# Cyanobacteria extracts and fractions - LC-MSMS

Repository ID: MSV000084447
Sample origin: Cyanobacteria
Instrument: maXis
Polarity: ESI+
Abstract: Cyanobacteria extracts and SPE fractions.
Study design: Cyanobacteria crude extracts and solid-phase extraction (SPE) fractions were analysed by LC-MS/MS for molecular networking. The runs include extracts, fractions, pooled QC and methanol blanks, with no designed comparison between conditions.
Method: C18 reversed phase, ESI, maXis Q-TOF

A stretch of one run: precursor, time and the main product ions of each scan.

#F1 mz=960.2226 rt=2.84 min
m/z: 158.9417,226.9317,339.1830,340.1866,341.2012,343.2112,357.1934,622.0187,644.0108,645.0144
rel. int.: 94,48,485,160,200,63,108,62,1000,158

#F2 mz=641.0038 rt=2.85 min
m/z: 488.8767,517.9982,582.0123,602.0262,603.0247,622.0514
rel. int.: 142,159,163,1000,211,317

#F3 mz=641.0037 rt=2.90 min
m/z: 132.9580,268.9428,300.8951,456.8283,493.0956,582.0051,582.0339,602.0247,603.0309,622.0298,640.9971
rel. int.: 112,159,117,167,115,154,178,1000,220,291,106

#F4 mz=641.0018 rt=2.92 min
m/z: 125.9636,332.9870,540.0005,582.0175,602.0219,603.0280,622.0276,637.9399,641.0085
rel. int.: 108,106,236,111,1000,371,297,106,151

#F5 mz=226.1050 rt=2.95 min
m/z: 84.9244,93.0358,103.0230,105.0033,105.0392,106.0410,118.9151,188.0550
rel. int.: 79,51,260,765,1000,167,52,47

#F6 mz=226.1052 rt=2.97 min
m/z: 77.0033,79.0183,84.9267,95.0173,101.9190,103.0221,105.0025,105.0390,106.0419,113.9371,128.9330
rel. int.: 74,81,63,49,46,133,479,1000,69,36,31

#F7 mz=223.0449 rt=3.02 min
m/z: 73.0107,84.9254,97.9353,113.9377,150.9943,161.9857,169.0102,170.9993,176.9585,180.9603,190.9808,191.9816,196.9575,207.0118,208.0162,208.9927,209.9938,210.9923
rel. int.: 90,285,100,58,56,60,108,59,122,98,751,135,70,819,169,1000,204,143

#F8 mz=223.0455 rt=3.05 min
m/z: 73.0090,84.9241,91.0203,150.9999,162.9518,169.0116,170.9933,189.0003,190.9810,191.9845,192.9831,196.9538,207.0132,208.0152,208.9924,209.9968,210.9933,214.9678
rel. int.: 33,72,39,60,31,79,31,40,479,134,35,34,572,82,1000,125,52,37

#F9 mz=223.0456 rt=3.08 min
m/z: 73.0118,84.9261,119.0598,130.9732,134.9147,162.8956,162.9467,169.0147,176.9605,190.9798,196.9572,207.0121,208.0146,208.9916,209.9953,210.9900
rel. int.: 169,608,122,201,107,128,143,183,303,716,117,645,107,1000,157,131

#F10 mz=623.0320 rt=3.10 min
m/z: 289.9304,291.9259,331.9434,351.9503,353.9456,373.9568,393.9630,413.9706,415.9663,455.9827,457.9786,475.9898,477.9849,478.9844,540.0041,541.0065,558.0149,623.0321
rel. int.: 66,41,97,58,44,38,192,123,114,179,54,196,304,37,866,95,265,1000

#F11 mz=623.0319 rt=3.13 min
m/z: 269.9229,289.9290,290.9153,331.9437,351.9504,373.9552,393.9631,395.9609,413.9709,415.9662,455.9825,457.9783,475.9894,477.9855,540.0040,541.0068,558.0146,623.0317
rel. int.: 42,56,38,93,80,43,192,39,114,108,163,54,195,297,843,91,262,1000

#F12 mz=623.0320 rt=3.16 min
m/z: 289.9293,331.9430,351.9505,353.9454,393.9626,413.9713,415.9656,455.9830,457.9785,475.9894,477.9849,540.0042,541.0075,558.0150,623.0325
rel. int.: 64,101,73,41,181,101,107,148,57,175,313,832,88,246,1000

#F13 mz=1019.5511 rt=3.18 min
m/z: 150.0663,168.0777,215.1010,243.1006,295.1537,334.1645,335.1726,352.1770,353.1815,420.1862,421.1872,422.1916,465.2661,466.2682,759.4251,1015.5144,1016.5238,1017.5362
rel. int.: 465,121,64,105,62,431,101,589,88,1000,335,74,359,104,83,557,649,172

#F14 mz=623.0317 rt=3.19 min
m/z: 289.9296,291.9244,331.9431,351.9509,353.9474,393.9630,395.9606,413.9694,415.9646,455.9828,457.9788,475.9887,477.9850,540.0035,541.0065,558.0142,623.0317
rel. int.: 51,35,103,68,41,174,43,112,90,155,56,179,296,829,98,260,1000

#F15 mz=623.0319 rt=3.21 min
m/z: 289.9298,331.9429,351.9504,353.9451,373.9567,393.9624,395.9589,413.9700,415.9662,455.9822,457.9791,475.9893,477.9850,478.9833,540.0040,541.0068,558.0143,623.0315
rel. int.: 65,91,79,38,37,188,37,117,122,163,58,183,341,38,885,104,280,1000

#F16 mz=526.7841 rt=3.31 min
m/z: 150.0668,151.0682,308.1171,309.1225,317.1407,363.1231,391.1660,395.6748,439.6895,440.1879,448.6959,449.1927,477.2032,489.2116,498.2261,507.2326,507.7397,520.2445
rel. int.: 1000,102,620,149,134,127,201,108,149,142,211,116,122,112,185,438,198,350

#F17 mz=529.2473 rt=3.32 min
m/z: 140.0814,150.0667,151.0703,308.1182,309.1201,346.1501,368.1629,391.1685,448.6929,449.1942,470.7047,498.2286,498.7296,507.2330,507.7369,520.2411,520.7421,529.2473
rel. int.: 36,375,60,214,62,36,46,42,87,45,55,46,33,116,74,138,80,1000

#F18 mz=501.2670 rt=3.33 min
m/z: 70.0286,140.0808,141.0851,150.0663,168.0791,170.0740,215.0992,220.1144,226.1377,254.1356,295.1525,298.1639,334.1655,352.1759,366.2045,389.7207,390.2229,468.2578
rel. int.: 130,931,119,1000,560,378,271,122,191,122,188,179,392,191,127,516,254,127

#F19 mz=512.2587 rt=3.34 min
m/z: 70.0286,140.0808,150.0665,168.0785,170.0738,215.0994,220.1155,226.1376,254.1351,295.1512,298.1639,334.1658,352.1779,366.2035,389.7212,390.2223,398.7254,468.2542
rel. int.: 157,1000,891,569,307,170,120,99,106,200,173,374,147,118,518,230,102,93

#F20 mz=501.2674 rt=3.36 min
m/z: 140.0809,150.0665,151.0699,168.0788,170.0737,215.0994,226.1386,254.1350,274.1292,295.1526,298.1631,334.1654,352.1772,366.2057,389.7210,390.2229,498.2372,498.7395
rel. int.: 749,1000,100,497,278,181,150,119,149,140,141,333,126,114,350,160,216,229

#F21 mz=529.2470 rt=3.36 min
m/z: 140.0808,150.0663,151.0702,308.1167,309.1197,346.1520,368.1642,368.6648,391.1671,448.6923,449.1946,470.7055,498.2255,507.2331,507.7354,520.2414,520.7441,529.2471
rel. int.: 40,428,50,285,57,46,62,37,45,72,57,53,45,114,57,125,81,1000

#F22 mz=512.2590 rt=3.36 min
m/z: 70.0286,140.0809,150.0663,168.0791,170.0739,215.0995,220.1162,226.1369,254.1350,295.1533,298.1644,334.1656,352.1779,366.2047,389.7211,390.2242,410.2327,468.2569
rel. int.: 126,876,1000,630,297,197,100,120,135,169,141,363,169,122,380,212,109,105

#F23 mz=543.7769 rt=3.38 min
m/z: 114.0617,142.0601,150.0663,167.0585,170.0737,197.1085,215.1005,215.1181,225.1057,250.1031,295.1526,308.1494,326.1569,361.6883,384.2042,391.1904,392.1949,409.2018
rel. int.: 348,627,1000,155,493,234,321,304,162,192,167,184,132,185,164,676,152,216

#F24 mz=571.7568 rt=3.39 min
m/z: 150.0663,151.0695,271.0934,308.1163,331.1267,345.1247,393.1389,433.6675,434.1703,442.6739,443.1758,483.2043,483.7029,492.2090,492.7108,493.2114,493.7127,571.7560
rel. int.: 272,33,37,111,62,44,32,139,87,56,32,106,66,1000,571,163,51,289

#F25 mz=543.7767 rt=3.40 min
m/z: 114.0625,142.0610,150.0662,170.0735,197.1076,215.0998,215.1193,225.1063,243.0963,250.1033,295.1518,308.1487,326.1567,361.6852,384.2063,391.1891,409.2023,425.2304
rel. int.: 277,557,1000,340,325,241,234,186,162,247,126,215,127,124,128,590,187,137

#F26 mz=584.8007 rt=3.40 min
m/z: 70.0279,140.0805,141.0841,150.0663,168.0785,169.0828,186.0910,223.1251,251.1217,295.1523,334.1646,335.1691,352.1787,371.7018,415.2315,429.2352,436.2401,464.2607
rel. int.: 122,1000,104,397,745,88,120,75,111,86,417,69,83,107,68,74,192,169

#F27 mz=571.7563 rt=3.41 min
m/z: 150.0659,271.0947,280.1028,308.1164,331.1269,354.1268,380.1473,393.1451,433.6674,434.1713,483.2042,483.7128,492.2095,492.7116,493.2116,493.7157,494.2081,571.7583
rel. int.: 261,48,39,86,51,45,39,50,130,93,83,72,1000,540,245,68,45,248

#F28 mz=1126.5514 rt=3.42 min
m/z: 142.0583,421.1895,488.2243,594.7933,612.7846,615.8055,622.0370,644.0179,767.3472,850.3941,871.5989,949.4647,967.4634,968.4711,969.4713,1020.4980,1033.3855,1126.5530
rel. int.: 18,19,22,20,26,18,18,17,20,18,17,18,186,76,31,17,27,1000

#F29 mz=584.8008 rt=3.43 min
m/z: 70.0280,140.0811,141.0842,150.0663,168.0785,169.0830,186.0902,223.1251,251.1221,334.1657,335.1694,371.7010,429.2351,429.7357,436.2382,447.2532,450.2635,464.2584
rel. int.: 147,1000,103,469,887,142,103,91,99,433,98,120,138,90,119,103,81,137

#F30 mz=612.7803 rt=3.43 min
m/z: 150.0659,429.6834,479.2196,488.2242,488.7272,489.2275,489.7279,491.2321,520.2247,520.7253,521.2255,580.7784,581.2812,581.7802,583.7884,584.2928,612.7794
rel. int.: 77,38,41,1000,515,186,46,39,314,191,65,119,95,31,94,67,203

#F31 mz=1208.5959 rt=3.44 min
m/z: 520.2259,612.7788,613.2793,959.4908,960.4875,961.4895,1023.4953,1024.4990,1025.4952,1144.5997,1145.6018,1146.6051,1147.6217,1208.5970
rel. int.: 23,30,16,84,32,15,58,31,14,449,264,103,26,1000

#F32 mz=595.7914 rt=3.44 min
m/z: 70.0283,140.0809,141.0846,150.0665,168.0789,186.0920,243.0624,251.1233,295.1519,334.1663,371.7012,429.2376,436.2363,447.2551,464.2583,464.7592,492.2791,556.2817
rel. int.: 114,1000,111,542,954,165,92,128,123,462,155,118,229,87,205,112,130,88

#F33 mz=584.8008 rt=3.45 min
m/z: 70.0280,140.0809,150.0664,168.0792,169.0810,186.0911,223.1253,251.1241,295.1514,334.1671,352.1774,371.7018,429.2336,436.2359,464.2596,464.7595,492.2780,556.2791
rel. int.: 125,1000,377,818,113,138,98,115,100,409,85,139,97,144,121,97,95,94

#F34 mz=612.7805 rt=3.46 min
m/z: 140.0803,150.0680,479.2197,488.2244,488.7259,489.2276,489.7306,490.2224,520.2242,520.7257,521.2277,580.7787,581.2786,581.7830,583.7880,584.2908,612.7796
rel. int.: 36,89,39,1000,565,200,35,34,333,199,96,138,83,38,110,44,192

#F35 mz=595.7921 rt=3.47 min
m/z: 70.0283,140.0807,141.0842,150.0664,168.0789,186.0920,243.0645,295.1536,296.1499,334.1659,335.1690,371.7005,429.2368,436.2364,447.2552,464.2577,492.2770,556.2771
rel. int.: 98,1000,76,412,897,112,101,118,107,394,86,112,132,183,99,193,113,115

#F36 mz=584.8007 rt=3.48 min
m/z: 70.0287,140.0806,150.0662,168.0793,169.0822,186.0881,251.1241,295.1525,334.1642,335.1730,371.6976,429.2350,436.2412,447.2555,464.2540,492.2815,556.2783,558.0150
rel. int.: 112,1000,420,613,90,91,137,108,316,98,111,98,108,148,117,118,106,138

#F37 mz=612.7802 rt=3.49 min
m/z: 140.0802,150.0651,168.0792,334.1705,430.1790,479.2181,479.7235,488.2243,488.7267,489.2277,491.2336,520.2258,520.7310,521.2190,580.7813,581.2802,583.7866,612.7775
rel. int.: 63,90,77,43,40,49,38,1000,600,207,46,277,143,76,149,85,102,170

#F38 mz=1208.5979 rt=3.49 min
m/z: 644.0148,959.5090,960.5129,1007.9678,1023.4838,1144.6001,1145.6172,1146.6000,1208.5930
rel. int.: 119,105,78,44,96,355,175,98,1000

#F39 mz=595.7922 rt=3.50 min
m/z: 70.0290,140.0810,150.0668,168.0790,169.0820,186.0909,243.0642,296.1464,334.1631,372.2052,400.7308,414.7273,429.7334,436.2328,450.7671,451.2484,464.2592,464.7589
rel. int.: 123,902,172,1000,111,93,87,104,285,82,95,79,109,193,97,84,90,79

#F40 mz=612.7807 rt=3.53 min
m/z: 140.0836,150.0631,295.1490,296.2433,297.2469,365.1601,438.6852,479.2085,488.2247,488.7268,489.2323,520.2252,520.7263,521.2328,580.7817,581.2867,583.7856,584.2814
rel. int.: 56,55,53,152,66,47,53,49,1000,404,159,235,122,73,87,86,86,102

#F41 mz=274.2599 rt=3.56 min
m/z: 71.0473,84.9256,88.0425,102.0582,106.0558,117.9670,158.9043,162.8919,175.0052,188.9494,204.8022,212.9318,228.9437,230.2288,250.9243,256.2477,257.2540,274.2600
rel. int.: 27,39,93,70,33,19,43,17,17,28,27,23,20,25,28,165,33,1000

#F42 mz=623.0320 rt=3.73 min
m/z: 289.9319,291.9257,331.9433,333.9409,351.9505,353.9461,393.9627,395.9602,413.9700,415.9664,455.9828,457.9777,475.9893,477.9851,540.0038,541.0065,558.0154,623.0322
rel. int.: 49,38,98,39,62,40,167,38,126,111,158,56,185,332,827,100,266,1000

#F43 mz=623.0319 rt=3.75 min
m/z: 269.9216,289.9306,290.9141,331.9432,351.9503,393.9630,413.9709,415.9653,455.9822,457.9791,475.9898,477.9849,478.9830,540.0042,541.0051,558.0143,623.0324
rel. int.: 41,47,36,95,67,182,127,115,164,53,178,299,35,826,91,285,1000

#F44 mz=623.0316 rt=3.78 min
m/z: 269.9223,289.9317,291.9266,331.9435,351.9505,353.9480,373.9565,393.9633,413.9704,415.9661,455.9828,457.9782,475.9896,477.9849,540.0040,541.0056,558.0149,623.0317
rel. int.: 39,56,41,94,67,42,39,179,105,126,163,60,200,352,838,101,287,1000

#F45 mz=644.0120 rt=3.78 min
m/z: 283.3535,304.9164,331.1733,468.8253,476.8203,582.0247,602.0225,644.0172
rel. int.: 55,64,53,54,61,98,152,1000

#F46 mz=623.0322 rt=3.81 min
m/z: 269.9220,289.9304,291.9263,331.9428,351.9500,373.9552,393.9633,395.9597,413.9700,415.9661,455.9828,457.9782,475.9905,477.9855,540.0040,541.0073,558.0164,623.0322
rel. int.: 37,60,39,91,65,39,169,41,122,115,162,53,166,280,835,88,243,1000

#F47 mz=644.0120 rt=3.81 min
m/z: 117.9686,316.9097,354.8784,414.1092,414.8516,554.9561,602.0168,622.0330,644.0117
rel. int.: 51,48,60,107,52,61,133,156,1000

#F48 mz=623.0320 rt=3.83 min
m/z: 289.9299,331.9438,333.9381,351.9499,353.9467,393.9627,395.9570,413.9701,415.9663,455.9825,457.9793,475.9893,477.9847,478.9851,540.0037,541.0084,558.0157,623.0316
rel. int.: 59,104,37,64,40,189,44,134,121,187,61,176,303,37,855,93,269,1000

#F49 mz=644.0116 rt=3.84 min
m/z: 304.9022,602.0292,644.0080
rel. int.: 48,181,1000

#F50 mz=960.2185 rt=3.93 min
m/z: 226.9301,288.9046,339.1820,340.1860,341.1980,357.1997,644.0112,645.0184,785.1747
rel. int.: 117,54,380,92,150,75,1000,227,56

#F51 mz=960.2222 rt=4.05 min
m/z: 226.9319,337.1358,339.1826,340.1848,341.1980,342.2048,343.2185,357.1954,644.0099,645.0118
rel. int.: 158,61,538,92,216,65,53,126,1000,149

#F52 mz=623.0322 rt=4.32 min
m/z: 289.9297,331.9440,351.9494,353.9462,393.9638,413.9701,415.9668,455.9828,457.9793,475.9893,477.9844,478.9849,540.0043,541.0055,558.0150,623.0317
rel. int.: 56,89,65,39,193,127,109,167,50,177,324,38,847,94,293,1000

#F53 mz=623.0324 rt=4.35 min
m/z: 289.9302,291.9268,331.9442,351.9512,353.9467,393.9625,395.9605,413.9704,415.9665,455.9832,457.9787,475.9897,477.9853,478.9829,540.0035,541.0074,558.0151,623.0319
rel. int.: 42,40,93,73,41,194,44,126,109,151,60,167,293,39,817,94,274,1000

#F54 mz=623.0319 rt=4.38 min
m/z: 269.9230,289.9313,291.9248,331.9431,351.9503,353.9460,393.9635,413.9708,415.9664,455.9822,457.9806,475.9897,477.9860,478.9828,540.0044,541.0065,558.0147,623.0321
rel. int.: 37,55,40,93,64,38,193,128,120,156,41,193,306,40,796,105,277,1000

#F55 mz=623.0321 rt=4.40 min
m/z: 289.9295,291.9249,329.9460,331.9435,351.9503,353.9452,393.9638,395.9588,413.9700,415.9659,455.9825,457.9779,475.9905,477.9852,540.0033,541.0067,558.0146,623.0312
rel. int.: 55,35,38,101,66,43,174,39,127,103,168,57,187,339,806,89,269,1000

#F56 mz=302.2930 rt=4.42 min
m/z: 88.0431,93.0362,102.0614,106.0569,131.0561,148.9862,171.9230,231.1304,232.8896,254.9239,284.2798,285.2850,302.2924
rel. int.: 21,23,27,47,23,24,20,20,20,20,137,22,1000

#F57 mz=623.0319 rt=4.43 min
m/z: 289.9299,331.9424,351.9498,353.9441,373.9562,393.9627,395.9607,413.9705,415.9659,455.9825,457.9768,475.9894,477.9855,540.0044,541.0070,558.0148,623.0319
rel. int.: 64,100,63,41,36,196,47,123,106,168,47,207,333,856,100,266,1000

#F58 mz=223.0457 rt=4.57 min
m/z: 101.9176,132.9880,150.9991,158.9418,169.0108,176.9628,180.9607,187.0265,190.9804,191.9813,192.9825,196.9564,207.0129,208.9919,209.9903,214.9700
rel. int.: 87,76,81,65,89,75,66,75,619,157,63,99,888,1000,190,68

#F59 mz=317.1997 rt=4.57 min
m/z: 105.0390,119.0551,131.0596,133.0731,145.0741,147.0921,159.0916,161.0685,161.1086,171.0982,175.0562,183.0960,207.0133,223.0452,225.0247,226.0249,227.0235,299.0489
rel. int.: 97,70,93,77,68,68,52,67,58,52,79,88,256,240,1000,131,140,143

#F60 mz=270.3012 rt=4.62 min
m/z: 84.9259,102.0972,114.0980,130.9746,158.9045,184.1845,186.2006,187.2041,270.3008
rel. int.: 15,24,11,13,14,27,343,48,1000

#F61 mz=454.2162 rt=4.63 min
m/z: 162.8951,181.9689,199.9776,209.9622,405.1465,423.1700,454.2159
rel. int.: 30,25,172,30,24,24,1000

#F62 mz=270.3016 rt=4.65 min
m/z: 102.0959,184.1857,186.2002,187.2043,270.3011
rel. int.: 28,34,314,48,1000

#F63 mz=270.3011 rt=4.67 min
m/z: 102.0964,115.9738,132.9030,184.1832,186.2008,187.2040,226.2370,270.3015
rel. int.: 36,11,10,29,315,42,11,1000

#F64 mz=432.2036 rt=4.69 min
m/z: 291.1884,295.1801,309.1992,313.1931,327.2079,331.2044,351.1228,369.1343,373.1656,387.1447,391.1762,392.1757,405.1555,406.1606,409.1860,410.1870,423.1655,427.1988
rel. int.: 154,316,162,507,195,601,187,205,193,432,705,192,933,178,1000,217,511,261

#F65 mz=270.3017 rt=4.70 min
m/z: 84.9255,102.0978,184.1840,186.2008,187.2015,188.8954,206.9158,246.9053,270.3015
rel. int.: 13,25,47,345,29,13,16,14,1000

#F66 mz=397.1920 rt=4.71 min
m/z: 115.9291,130.9750,167.0011,272.9419,297.1792,356.0063,357.1356,397.1911
rel. int.: 77,46,30,40,33,28,113,1000

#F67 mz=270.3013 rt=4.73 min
m/z: 84.9253,114.8887,157.0037,158.9053,166.9977,186.2000,186.9199,188.8997,270.3017
rel. int.: 42,20,19,40,21,447,21,36,1000

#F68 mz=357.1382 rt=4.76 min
m/z: 84.9263,109.0715,269.0932,357.1375
rel. int.: 102,49,54,1000

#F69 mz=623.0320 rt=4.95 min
m/z: 289.9297,331.9427,351.9501,353.9464,393.9637,395.9611,413.9703,415.9661,455.9818,457.9816,475.9880,477.9848,478.9827,540.0037,541.0067,558.0138,559.0174,623.0322
rel. int.: 54,97,74,45,200,39,125,106,180,57,196,351,47,861,114,298,47,1000

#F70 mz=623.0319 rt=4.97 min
m/z: 289.9315,331.9430,351.9505,353.9458,373.9557,393.9641,395.9595,413.9712,415.9653,455.9830,457.9792,475.9891,477.9851,478.9875,540.0038,541.0056,558.0151,623.0320
rel. int.: 52,88,65,36,34,188,34,113,100,158,54,178,298,38,818,92,262,1000

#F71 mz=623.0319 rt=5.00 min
m/z: 269.9230,289.9297,290.9166,331.9435,333.9384,351.9507,353.9470,393.9634,413.9699,415.9664,455.9828,457.9792,475.9893,477.9855,540.0043,541.0062,558.0151,623.0319
rel. int.: 39,63,39,110,37,65,40,193,141,112,164,59,186,345,854,113,284,1000

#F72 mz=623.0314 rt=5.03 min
m/z: 289.9301,329.9472,331.9437,333.9389,351.9511,353.9465,393.9634,413.9709,415.9662,455.9830,457.9784,475.9896,477.9852,478.9867,540.0042,541.0087,558.0151,623.0322
rel. int.: 57,40,97,40,80,39,198,113,110,155,47,164,332,38,858,102,288,1000

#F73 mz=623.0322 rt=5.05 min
m/z: 287.9346,289.9310,331.9434,351.9509,353.9474,373.9555,393.9627,395.9615,413.9705,415.9651,455.9824,457.9779,475.9891,477.9850,540.0038,541.0071,558.0148,623.0317
rel. int.: 41,45,112,73,42,39,178,40,116,113,174,50,171,298,868,98,280,1000

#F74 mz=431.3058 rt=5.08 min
m/z: 97.0706,106.0194,116.0048,125.1062,135.0902,145.0350,146.0392,163.0490,168.1147,177.1423,233.2145,251.2219,252.2240,280.2495,298.2585,395.2816,396.2909,413.2964
rel. int.: 124,589,208,57,69,1000,60,147,55,89,75,186,81,453,236,204,64,87
